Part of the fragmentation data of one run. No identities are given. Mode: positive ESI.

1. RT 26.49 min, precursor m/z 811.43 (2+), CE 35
vs [50-100%]: m/z 680.10	736.67
s [20-50%]: m/z 737.58	788.16
m [5-20%]: m/z 666.16	680.97	722.62	727.81	792.80	793.66	1065.55	1164.60	1165.56	1221.61

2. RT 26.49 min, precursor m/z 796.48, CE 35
vs [50-100%]: m/z 764.48
s [20-50%]: m/z 762.49	763.60	765.53
m [5-20%]: m/z 471.29	472.32	512.31	543.39	544.41	746.52	747.57	777.58	778.54	779.52

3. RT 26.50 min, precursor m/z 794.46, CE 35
vs [50-100%]: m/z 762.47
s [20-50%]: m/z 471.32	472.36	763.51	776.42	777.55
m [5-20%]: m/z 454.37	470.64	512.27	744.39	745.46	746.50	764.63	778.65

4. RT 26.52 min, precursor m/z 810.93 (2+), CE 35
vs [50-100%]: m/z 736.66
s [20-50%]: m/z 679.85	680.50
m [5-20%]: m/z 666.10	722.66	737.61	787.85	788.59	793.11	1065.55	1164.64	1165.64	1221.60	1222.63

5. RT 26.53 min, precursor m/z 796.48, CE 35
vs [50-100%]: m/z 764.54
s [20-50%]: m/z 765.54
m [5-20%]: m/z 471.37	472.29	473.36	512.38	543.40	544.54	747.58	762.43	763.62	777.46	778.52	779.62

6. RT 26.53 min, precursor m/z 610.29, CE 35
vs [50-100%]: m/z 397.22	448.28
s [20-50%]: m/z 398.34	449.26	577.28
m [5-20%]: m/z 195.15	236.20	365.25	366.30	368.38	436.17	578.41
w [0-5%]: m/z 399.39	592.32

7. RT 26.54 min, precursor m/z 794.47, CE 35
vs [50-100%]: m/z 762.49	777.61
s [20-50%]: m/z 471.29	472.27	763.47	776.50	778.62
m [5-20%]: m/z 454.46	512.39	744.47	745.49	760.43	764.63	766.52

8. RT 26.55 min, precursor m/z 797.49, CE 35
vs [50-100%]: m/z 764.47
s [20-50%]: m/z 765.46	766.59
m [5-20%]: m/z 472.35	473.29	512.43	514.48	543.41	544.40	746.44	747.58	763.60	778.53	779.57

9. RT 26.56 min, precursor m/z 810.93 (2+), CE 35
vs [50-100%]: m/z 680.17	736.44	737.05
s [20-50%]: m/z 666.11	681.07	722.74	788.15	1164.59	1165.61
m [5-20%]: m/z 793.28	1065.48	1066.53	1221.69	1222.60

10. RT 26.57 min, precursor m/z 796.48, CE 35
vs [50-100%]: m/z 764.53
s [20-50%]: m/z 762.49	765.50
m [5-20%]: m/z 471.29	472.29	473.35	512.39	543.42	746.46	763.65	776.51	777.50	778.52	779.62

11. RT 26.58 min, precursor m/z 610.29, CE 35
vs [50-100%]: m/z 397.20	448.30
s [20-50%]: m/z 398.24	449.32	577.29
m [5-20%]: m/z 195.14	236.09	365.25	368.35	436.17	578.33
w [0-5%]: m/z 174.23	366.33	450.31

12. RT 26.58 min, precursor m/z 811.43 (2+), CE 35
vs [50-100%]: m/z 680.13	736.65
s [20-50%]: m/z 737.50
m [5-20%]: m/z 666.10	681.13	722.62	727.67	788.14	789.12	793.61	1065.49	1164.56	1165.54	1221.64

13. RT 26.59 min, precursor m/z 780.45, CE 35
vs [50-100%]: m/z 762.52	763.45
s [20-50%]: m/z 486.42	487.45	692.50	744.42	764.51
m [5-20%]: m/z 488.35	580.48	693.56	745.51	760.48	761.49	765.47

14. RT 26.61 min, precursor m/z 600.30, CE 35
vs [50-100%]: m/z 453.34
s [20-50%]: m/z 454.28
w [0-5%]: m/z 350.31	368.33

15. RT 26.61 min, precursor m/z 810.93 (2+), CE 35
vs [50-100%]: m/z 680.12	736.45	737.11
s [20-50%]: m/z 666.13	722.69	788.14	1164.62
m [5-20%]: m/z 681.04	723.57	793.55	1065.53	1165.61	1221.56	1222.67

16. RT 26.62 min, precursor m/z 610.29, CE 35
vs [50-100%]: m/z 397.30	448.29
s [20-50%]: m/z 398.36	449.27
m [5-20%]: m/z 195.12	365.40	368.26	396.59	436.17	577.32	578.37
w [0-5%]: m/z 236.22	450.31	592.38

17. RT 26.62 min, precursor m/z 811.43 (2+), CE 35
vs [50-100%]: m/z 679.85	680.59	736.37	737.13
s [20-50%]: m/z 666.08	788.15	793.71	1164.64
m [5-20%]: m/z 723.04	738.11	994.48	1065.61	1165.66	1221.58

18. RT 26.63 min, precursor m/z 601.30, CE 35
vs [50-100%]: m/z 453.35
s [20-50%]: m/z 454.35
m [5-20%]: m/z 455.32
w [0-5%]: m/z 350.31	368.27

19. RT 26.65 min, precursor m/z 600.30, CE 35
vs [50-100%]: m/z 453.31
s [20-50%]: m/z 454.31
w [0-5%]: m/z 350.30	368.22

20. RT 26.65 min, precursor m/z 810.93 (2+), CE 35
vs [50-100%]: m/z 680.08	736.68
s [20-50%]: m/z 1164.61
m [5-20%]: m/z 666.16	681.16	722.44	723.06	737.56	787.86	788.62	793.73	1065.53	1165.62	1221.59

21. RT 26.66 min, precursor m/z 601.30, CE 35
vs [50-100%]: m/z 453.35
s [20-50%]: m/z 454.36
m [5-20%]: m/z 455.32
w [0-5%]: m/z 350.33	368.35

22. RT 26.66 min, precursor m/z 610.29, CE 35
vs [50-100%]: m/z 397.28	448.25
s [20-50%]: m/z 398.29	449.30	577.34
m [5-20%]: m/z 195.07	236.21	365.28	368.18	436.24	578.41
w [0-5%]: m/z 366.32	399.38	592.43

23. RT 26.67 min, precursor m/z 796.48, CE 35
vs [50-100%]: m/z 472.28	764.48
s [20-50%]: m/z 471.33	473.30	762.49	763.46	765.44
m [5-20%]: m/z 454.27	455.46	745.71	746.58	777.53	778.51	779.51

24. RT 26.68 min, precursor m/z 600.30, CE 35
vs [50-100%]: m/z 453.29
s [20-50%]: m/z 454.31
w [0-5%]: m/z 350.40	368.32

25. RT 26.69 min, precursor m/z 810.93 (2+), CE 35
vs [50-100%]: m/z 680.07	736.65
m [5-20%]: m/z 665.87	666.64	681.05	722.63	737.68	788.12	792.74	793.48	1065.48	1164.59	1165.54	1221.66

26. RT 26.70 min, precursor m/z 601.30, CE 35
vs [50-100%]: m/z 453.29
s [20-50%]: m/z 454.28
m [5-20%]: m/z 455.31
w [0-5%]: m/z 350.34	368.24

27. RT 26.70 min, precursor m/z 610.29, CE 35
vs [50-100%]: m/z 397.27	448.29
s [20-50%]: m/z 398.34	449.28	577.31
m [5-20%]: m/z 195.10	236.27	349.35	365.32	368.23	436.18	578.33
w [0-5%]: m/z 434.31	437.31

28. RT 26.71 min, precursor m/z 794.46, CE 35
vs [50-100%]: m/z 471.19	472.26	762.45
s [20-50%]: m/z 473.33	763.54
m [5-20%]: m/z 454.37	455.44	503.36	744.68	745.61	776.32	777.46	778.58
w [0-5%]: m/z 453.50

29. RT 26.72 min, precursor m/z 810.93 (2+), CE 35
vs [50-100%]: m/z 680.04	736.65
s [20-50%]: m/z 666.18	737.61
m [5-20%]: m/z 681.09	722.60	727.72	788.07	792.67	793.57	1065.55	1164.55	1165.60	1221.65

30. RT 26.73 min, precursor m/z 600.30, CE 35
vs [50-100%]: m/z 453.30
s [20-50%]: m/z 454.30
w [0-5%]: m/z 350.25	368.36

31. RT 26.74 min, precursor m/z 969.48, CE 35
vs [50-100%]: m/z 411.34	429.28	591.23
s [20-50%]: m/z 393.33	823.13
m [5-20%]: m/z 375.27	573.24	592.00	719.32	737.29	805.48	841.13	933.27	951.15

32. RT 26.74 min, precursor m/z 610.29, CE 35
vs [50-100%]: m/z 397.26	448.24
s [20-50%]: m/z 398.31	449.32	577.34
m [5-20%]: m/z 195.12	236.27	349.27	365.27	368.27	436.28	578.33
w [0-5%]: m/z 366.26	592.48

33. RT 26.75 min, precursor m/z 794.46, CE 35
vs [50-100%]: m/z 471.34	472.37	762.53
s [20-50%]: m/z 763.50	776.51	777.54
m [5-20%]: m/z 454.55	455.33	470.38	473.42	503.25	744.52	745.64	778.52

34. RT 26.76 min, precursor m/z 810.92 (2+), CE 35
vs [50-100%]: m/z 679.85	736.42	737.07
s [20-50%]: m/z 680.45	722.69	788.18	1164.52	1165.55
m [5-20%]: m/z 665.89	666.58	681.10	792.59	1065.55	1221.65

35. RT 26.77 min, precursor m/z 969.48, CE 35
vs [50-100%]: m/z 411.52	429.36
s [20-50%]: m/z 591.41	823.18
m [5-20%]: m/z 361.08	393.52	719.25	737.33	805.06	933.66	935.14	950.96	951.59	952.66

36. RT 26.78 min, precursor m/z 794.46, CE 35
vs [50-100%]: m/z 471.28	472.31	762.48
s [20-50%]: m/z 455.35	473.41	763.46	777.51
m [5-20%]: m/z 383.31	454.34	470.37	744.42	745.48	776.47	778.63

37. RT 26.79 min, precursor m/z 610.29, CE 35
vs [50-100%]: m/z 397.34	448.25
s [20-50%]: m/z 398.34	449.29	577.28
m [5-20%]: m/z 195.19	236.21	365.19	368.22	396.72	436.24	578.36	592.37
w [0-5%]: m/z 450.27

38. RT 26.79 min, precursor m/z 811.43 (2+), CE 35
vs [50-100%]: m/z 679.89	680.55	736.39	737.11
s [20-50%]: m/z 666.19	722.63	788.17	1164.61
m [5-20%]: m/z 792.66	793.68	994.49	1065.57	1165.61	1221.53

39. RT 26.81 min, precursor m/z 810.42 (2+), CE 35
vs [50-100%]: m/z 680.52	736.35	737.10
s [20-50%]: m/z 679.83	722.61	1164.58	1165.62
m [5-20%]: m/z 665.92	666.65	788.64	792.69	793.64	1065.48	1221.57

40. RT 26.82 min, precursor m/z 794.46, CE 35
vs [50-100%]: m/z 471.33	472.31
s [20-50%]: m/z 762.47
m [5-20%]: m/z 454.34	455.33	470.32	473.31	744.45	745.49	763.50	776.38	777.45	778.54
w [0-5%]: m/z 456.37

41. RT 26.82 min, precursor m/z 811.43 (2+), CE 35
vs [50-100%]: m/z 736.64
s [20-50%]: m/z 679.84	680.57
m [5-20%]: m/z 666.13	722.64	737.58	788.07	789.12	792.67	793.61	1065.57	1164.54	1165.50	1221.62

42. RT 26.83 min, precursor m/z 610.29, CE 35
vs [50-100%]: m/z 397.27	448.28
s [20-50%]: m/z 398.31	449.31	577.34
m [5-20%]: m/z 195.17	236.30	365.27	368.32	436.20	450.37	578.35	593.41
w [0-5%]: m/z 592.40

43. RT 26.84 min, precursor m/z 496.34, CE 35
vs [50-100%]: m/z 478.41
s [20-50%]: m/z 184.20	479.38
w [0-5%]: m/z 185.17

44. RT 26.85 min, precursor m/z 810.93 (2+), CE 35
vs [50-100%]: m/z 679.80	680.54	736.35	737.11
s [20-50%]: m/z 666.08	788.17	1164.57	1165.58
m [5-20%]: m/z 722.37	723.09	792.72	793.64	1065.45	1221.57

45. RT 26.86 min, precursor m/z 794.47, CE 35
vs [50-100%]: m/z 472.33
s [20-50%]: m/z 471.33	762.44
m [5-20%]: m/z 454.32	455.41	470.40	473.34	744.44	745.58	763.46	776.40	777.44	778.57
w [0-5%]: m/z 383.37

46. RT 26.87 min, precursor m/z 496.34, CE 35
vs [50-100%]: m/z 478.35
s [20-50%]: m/z 184.11	479.48

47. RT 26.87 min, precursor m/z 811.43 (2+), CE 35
vs [50-100%]: m/z 680.10	736.64
m [5-20%]: m/z 665.88	666.69	681.08	722.66	737.62	788.05	793.62	1065.53	1164.57	1165.61	1221.50	1222.56

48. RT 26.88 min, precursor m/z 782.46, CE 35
vs [50-100%]: m/z 764.57	765.58
s [20-50%]: m/z 530.37	692.41	754.53	762.46	763.55	766.58
m [5-20%]: m/z 472.32	473.38	693.53	694.50	746.62	747.57

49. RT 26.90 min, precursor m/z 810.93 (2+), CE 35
vs [50-100%]: m/z 680.07	736.38	737.07
s [20-50%]: m/z 666.32	681.04	722.69	788.07	1164.59
m [5-20%]: m/z 727.72	793.57	1065.58	1165.55	1221.64	1222.61

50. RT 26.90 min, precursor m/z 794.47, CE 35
vs [50-100%]: m/z 472.30
s [20-50%]: m/z 471.34	473.37	762.55
m [5-20%]: m/z 454.37	455.39	470.35	744.46	763.53	776.39	777.51
w [0-5%]: m/z 453.39	503.33	778.54

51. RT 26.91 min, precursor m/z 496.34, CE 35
vs [50-100%]: m/z 478.40
s [20-50%]: m/z 184.08	479.46
w [0-5%]: m/z 185.18

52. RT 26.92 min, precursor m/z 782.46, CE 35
vs [50-100%]: m/z 764.54	765.50
s [20-50%]: m/z 473.36	530.44	692.46	693.48	746.51	748.62	754.50	762.53	763.64	766.51
m [5-20%]: m/z 472.34	747.57

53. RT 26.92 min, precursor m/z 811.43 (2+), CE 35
vs [50-100%]: m/z 680.09	736.63
m [5-20%]: m/z 666.14	681.03	722.51	723.14	737.45	738.12	788.20	793.25	1065.48	1164.56	1165.60	1221.58

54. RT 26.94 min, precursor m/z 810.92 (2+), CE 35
vs [50-100%]: m/z 679.79	680.51	736.37	737.12
s [20-50%]: m/z 665.90	666.62	788.14	1164.53
m [5-20%]: m/z 722.50	723.22	1065.55	1165.47	1221.68	1222.64

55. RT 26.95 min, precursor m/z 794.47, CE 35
vs [50-100%]: m/z 472.32
s [20-50%]: m/z 471.33	762.48
m [5-20%]: m/z 454.28	455.24	470.29	473.34	744.51	763.58	776.44	777.49
w [0-5%]: m/z 383.30	745.61	778.58

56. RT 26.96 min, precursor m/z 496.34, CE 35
vs [50-100%]: m/z 478.36
s [20-50%]: m/z 184.10	479.40

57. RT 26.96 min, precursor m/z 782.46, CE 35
vs [50-100%]: m/z 764.52	765.52
s [20-50%]: m/z 473.39	487.37	530.34	746.49	747.52	762.47	763.48	766.50
m [5-20%]: m/z 474.32	488.33	692.50	693.49

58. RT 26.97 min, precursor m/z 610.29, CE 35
vs [50-100%]: m/z 397.26	448.29
s [20-50%]: m/z 398.32	449.27	577.31
m [5-20%]: m/z 195.11	236.25	365.19	366.28	368.37	436.15	578.37
w [0-5%]: m/z 174.13	399.34

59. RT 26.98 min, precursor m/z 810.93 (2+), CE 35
vs [50-100%]: m/z 736.66
s [20-50%]: m/z 679.93	680.53	737.64
m [5-20%]: m/z 666.08	681.51	722.61	727.77	788.24	793.23	1065.49	1164.58	1165.59	1221.61

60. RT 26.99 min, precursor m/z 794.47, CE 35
vs [50-100%]: m/z 472.27
s [20-50%]: m/z 455.33	471.27	473.33	762.45
m [5-20%]: m/z 454.43	470.33	503.34	744.37	745.57	763.44	776.40	777.42
w [0-5%]: m/z 383.30

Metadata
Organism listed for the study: Solanum melongena
Instrument: LTQ-FT (Thermo Fisher Scientific)
This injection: cultivar: Senryounigou; tissue: peel of fruit; organism: Solanum melongena
Data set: Comparison of metabolites among eggplant fruit tissues
Repository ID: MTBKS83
